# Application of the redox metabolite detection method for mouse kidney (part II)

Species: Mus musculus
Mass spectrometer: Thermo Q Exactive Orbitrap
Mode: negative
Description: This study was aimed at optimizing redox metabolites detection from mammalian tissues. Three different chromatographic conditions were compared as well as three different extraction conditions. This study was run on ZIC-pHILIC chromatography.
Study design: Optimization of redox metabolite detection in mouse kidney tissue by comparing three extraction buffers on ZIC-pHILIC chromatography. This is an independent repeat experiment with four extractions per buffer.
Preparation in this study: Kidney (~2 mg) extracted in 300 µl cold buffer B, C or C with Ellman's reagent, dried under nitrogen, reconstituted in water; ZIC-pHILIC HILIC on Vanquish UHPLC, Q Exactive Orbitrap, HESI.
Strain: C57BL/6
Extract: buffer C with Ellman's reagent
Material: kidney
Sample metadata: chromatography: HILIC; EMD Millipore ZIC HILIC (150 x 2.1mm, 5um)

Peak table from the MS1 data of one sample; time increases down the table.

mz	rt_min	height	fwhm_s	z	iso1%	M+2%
172.025	6.39	1.6e5	19	-	-	-
167.035	6.39	1.5e5	12	-	-	-
255.366	6.39	1.4e5	7	-	-	-
366.105	6.39	1.4e5	15	-	-	-
360.997	6.39	1.3e5	13	-	-	-
321.047	6.39	1.2e5	24	-	-	-
391.155	6.39	1.2e5	12	-	-	-
284.125	6.39	1.1e5	16	-	-	-
504.039	6.39	1.1e5	12	-	-	-
529.072	6.39	1.0e5	15	-	-	-
433.087	6.39	9.6e4	19	-	-	-
200.020	6.39	9.5e4	7	-	-	-
286.130	6.41	1.0e5	12	-	-	-
136.040	6.42	8.3e5	10	-	-	-
353.037	6.44	4.4e5	12	1	16	-
401.058	6.44	1.7e5	34	-	-	-
360.006	6.44	1.4e5	12	1	5	-
330.048	6.44	9.8e4	3	-	-	-
569.166	6.44	9.5e4	74	-	-	-
161.009	6.47	1.0e6	16	-	-	-
154.051	6.47	3.1e5	19	-	-	-
376.065	6.49	1.4e5	13	-	-	-
203.068	6.49	9.6e4	16	-	-	-
127.004	6.49	9.5e4	24	-	-	-
580.996	6.51	1.2e5	10	1	23	-
258.044	6.52	1.0e5	13	-	-	-
107.934	6.52	9.6e4	79	-	-	-
388.059	6.54	8.5e5	13	1	8	-
155.046	6.54	7.2e5	16	-	-	-
207.004	6.54	5.4e5	16	-	-	-
242.078	6.54	5.0e5	19	-	-	-
421.183	6.54	4.7e5	43	-	-	-
199.098	6.54	3.1e5	25	-	-	-
359.039	6.54	2.6e5	16	-	-	-
406.113	6.54	2.1e5	12	-	-	-
110.985	6.54	1.4e5	13	-	-	-
288.996	6.54	1.3e5	12	-	-	-
267.099	6.54	1.3e5	35	-	-	-
375.034	6.54	1.3e5	12	-	-	-
327.960	6.54	1.1e5	9	-	-	-
